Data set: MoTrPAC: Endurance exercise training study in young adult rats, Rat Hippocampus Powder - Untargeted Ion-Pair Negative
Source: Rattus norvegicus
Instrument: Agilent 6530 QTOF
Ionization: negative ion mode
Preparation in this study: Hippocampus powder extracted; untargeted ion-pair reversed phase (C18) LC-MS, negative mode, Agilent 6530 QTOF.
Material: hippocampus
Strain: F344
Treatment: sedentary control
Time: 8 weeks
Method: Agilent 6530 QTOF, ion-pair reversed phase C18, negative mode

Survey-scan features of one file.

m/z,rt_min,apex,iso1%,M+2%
266.090,5.71,3.7e3,-,-
645.122,5.71,1.7e3,-,-
112.988,5.71,1.3e3,-,-
1109.308,5.71,1.2e3,62,-
690.022,5.71,1.2e3,45,-
380.031,5.73,4.6e3,29,18
129.020,5.73,3.7e3,-,-
738.202,5.73,2.9e3,-,-
516.007,5.73,1.7e3,-,-
525.041,5.73,9.9e2,-,-
511.028,5.75,4.2e3,-,-
647.137,5.75,2.6e3,24,-
699.041,5.75,1.2e3,-,-
422.927,5.76,1.9e3,-,-
462.033,5.78,1.7e3,-,-
385.065,5.83,1.1e3,-,-
367.052,5.86,1.5e3,-,-
87.010,5.88,3.3e3,-,-
1023.978,5.88,3.0e3,23,-
535.028,5.88,2.0e3,-,-
540.118,5.88,1.3e3,-,-
518.136,5.90,4.7e3,21,-
639.187,5.90,4.5e3,-,-
209.031,5.90,4.4e3,14,-
147.030,5.90,3.4e3,-,-
576.130,5.90,2.7e3,-,-
102.976,5.90,2.6e3,-,-
738.164,5.90,2.5e3,-,-
484.130,5.90,2.1e3,-,-
1135.336,5.90,1.9e3,47,28
522.108,5.90,1.9e3,-,-
330.081,5.90,1.2e3,-,-
429.058,5.91,4.4e3,-,-
491.094,5.91,1.9e3,-,-
421.075,5.91,1.4e3,-,-
437.070,5.91,1.3e3,-,-
624.012,5.93,2.6e3,41,-
526.036,5.93,2.5e3,-,-
383.049,5.93,1.3e3,-,-
1130.036,5.93,1.0e3,-,-
722.990,5.95,3.9e3,-,-
504.053,5.95,3.0e3,-,-
820.966,5.95,2.6e3,-,-
443.812,5.95,2.5e3,-,-
1017.974,5.95,2.0e3,22,-
778.021,5.95,1.9e3,-,-
828.749,5.95,1.7e3,-,-
343.020,5.95,1.4e3,-,-
760.734,5.95,1.4e3,-,-
602.030,5.95,1.4e3,-,-
583.072,5.95,1.3e3,-,-
484.092,5.95,1.0e3,-,-
541.790,5.96,3.7e3,-,-
888.632,5.96,3.2e3,-,-
512.837,5.96,2.4e3,-,-
414.860,5.96,2.1e3,-,-
737.743,5.96,2.0e3,-,-
790.654,5.96,1.9e3,-,-
708.787,5.96,1.6e3,-,-
294.928,5.96,1.3e3,-,-
196.951,5.96,1.3e3,-,-
610.814,5.96,1.3e3,-,-
706.811,5.96,1.1e3,-,-
446.821,5.96,1.0e3,-,-
684.830,5.98,3.4e3,-,-
510.859,6.00,3.5e3,-,-
314.906,6.00,3.4e3,-,-
618.161,6.00,3.1e3,-,-
716.138,6.00,2.6e3,-,-
608.833,6.00,1.7e3,-,-
216.929,6.00,1.3e3,-,-
722.779,6.00,1.1e3,-,-
412.882,6.01,4.4e3,-,-
836.097,6.01,2.1e3,-,-
388.065,6.01,1.3e3,-,-
934.076,6.01,1.0e3,-,-
526.824,6.03,4.1e3,-,-
842.736,6.03,3.5e3,-,-
728.794,6.03,2.2e3,-,-
428.848,6.04,2.1e3,-,-
762.732,6.04,1.0e3,-,-
630.817,6.06,4.1e3,-,-
962.695,6.06,1.6e3,-,-
532.841,6.08,4.2e3,-,-
434.864,6.08,1.6e3,-,-
956.679,6.08,1.5e3,-,-
611.144,6.08,1.2e3,30,-
646.783,6.09,2.6e3,-,-
124.992,6.09,1.9e3,-,-
652.802,6.09,1.7e3,-,-
848.753,6.09,1.0e3,-,-
750.777,6.11,2.3e3,-,-
864.719,6.11,1.9e3,-,-
766.741,6.11,1.0e3,-,-
548.809,6.11,1.0e3,-,-
135.895,6.14,1.5e3,-,-
136.892,6.18,3.9e3,-,-
694.894,6.18,2.3e3,-,-
912.832,6.18,1.4e3,-,-
574.934,6.19,2.8e3,-,-
476.958,6.19,2.6e3,-,-
356.999,6.19,2.4e3,-,-
596.916,6.19,1.9e3,-,-
808.835,6.19,1.4e3,-,-
954.920,6.19,1.1e3,-,-
850.929,6.21,2.1e3,-,-
153.868,6.21,1.3e3,-,-
872.913,6.21,1.3e3,-,-
541.035,6.23,4.4e3,-,-
736.988,6.23,4.2e3,20,-
856.946,6.23,3.7e3,21,-
758.969,6.23,3.4e3,18,-
1018.997,6.23,2.8e3,32,23
899.041,6.23,2.4e3,-,-
752.953,6.23,1.8e3,-,-
1017.973,6.23,1.7e3,-,-
1012.982,6.23,1.6e3,-,-
878.928,6.23,1.6e3,-,-
1132.942,6.23,1.5e3,-,-
792.871,6.23,1.4e3,-,-
716.877,6.23,1.3e3,-,-
378.982,6.23,1.3e3,-,-
1074.883,6.23,1.2e3,-,-
779.080,6.24,4.0e3,28,-
921.020,6.24,3.9e3,25,12
970.888,6.24,2.3e3,-,-
976.906,6.24,2.0e3,26,-
1181.050,6.24,2.0e3,47,-
1138.957,6.24,1.8e3,-,-
814.850,6.24,1.6e3,-,-
915.006,6.24,1.4e3,-,-
132.901,6.24,1.2e3,-,-
523.099,6.24,1.1e3,-,-
1083.074,6.26,2.5e3,-,-
1034.964,6.26,1.5e3,-,-
1040.979,6.28,1.4e3,-,-
654.977,6.29,1.2e3,-,-
1011.030,6.33,3.7e3,-,-
660.993,6.34,2.1e3,-,-
197.808,6.34,1.6e3,-,-
195.811,6.34,1.4e3,-,-
609.110,6.34,1.1e3,-,-
358.948,6.36,1.4e3,-,-
243.969,6.43,1.5e3,-,-
982.985,6.48,1.0e3,-,-
489.042,6.51,2.6e3,25,-
328.937,6.51,1.6e3,-,-
459.030,6.51,1.2e3,-,-
771.053,6.53,1.1e3,-,-
419.048,6.54,1.8e3,31,-
406.318,6.56,2.3e3,-,-
425.067,6.56,1.4e3,-,-
831.073,6.56,1.0e3,-,-
549.063,6.58,2.2e3,-,-
579.073,6.58,1.6e3,-,-
531.063,6.58,1.4e3,-,-
89.025,6.59,3.6e3,-,-
501.052,6.59,1.1e3,-,-
483.048,6.61,1.2e3,-,-
346.296,6.63,1.1e3,-,-
201.038,6.63,9.9e2,-,-
130.944,6.64,1.0e3,-,-
982.020,6.66,1.6e3,-,-
907.041,6.68,1.7e3,-,-
421.070,6.68,1.2e3,-,-
917.000,6.69,2.8e3,-,-
491.055,6.69,2.0e3,-,-
713.047,6.69,2.0e3,-,-
820.031,6.69,1.9e3,-,-
744.987,6.69,1.8e3,-,-
401.025,6.69,1.8e3,-,-
550.994,6.69,1.7e3,-,-
938.984,6.69,1.5e3,-,-
885.059,6.69,1.5e3,-,-
595.021,6.69,1.4e3,-,-
437.055,6.69,1.2e3,-,-
1126.963,6.69,1.0e3,-,-
664.993,6.69,1.0e3,-,-
488.970,6.69,9.9e2,-,-
1110.997,6.71,2.3e3,42,-
985.022,6.71,1.8e3,-,-
1007.007,6.71,1.6e3,-,-
948.948,6.71,1.5e3,-,-
461.046,6.71,1.5e3,-,-
1132.969,6.71,1.2e3,-,-
841.010,6.71,1.1e3,-,-
1060.932,6.71,1.1e3,-,-
723.008,6.71,1.1e3,-,-
1142.943,6.71,1.0e3,-,-
834.995,6.71,1.0e3,-,-
897.008,6.73,4.6e3,25,20
552.985,6.73,4.5e3,-,-
724.995,6.73,4.4e3,-,-
634.991,6.73,4.3e3,-,-
1022.982,6.73,4.2e3,27,-
1185.034,6.73,2.7e3,-,-
844.955,6.73,2.6e3,26,-
1179.018,6.73,2.3e3,-,-
822.971,6.73,2.2e3,38,-
936.964,6.73,2.0e3,-,-
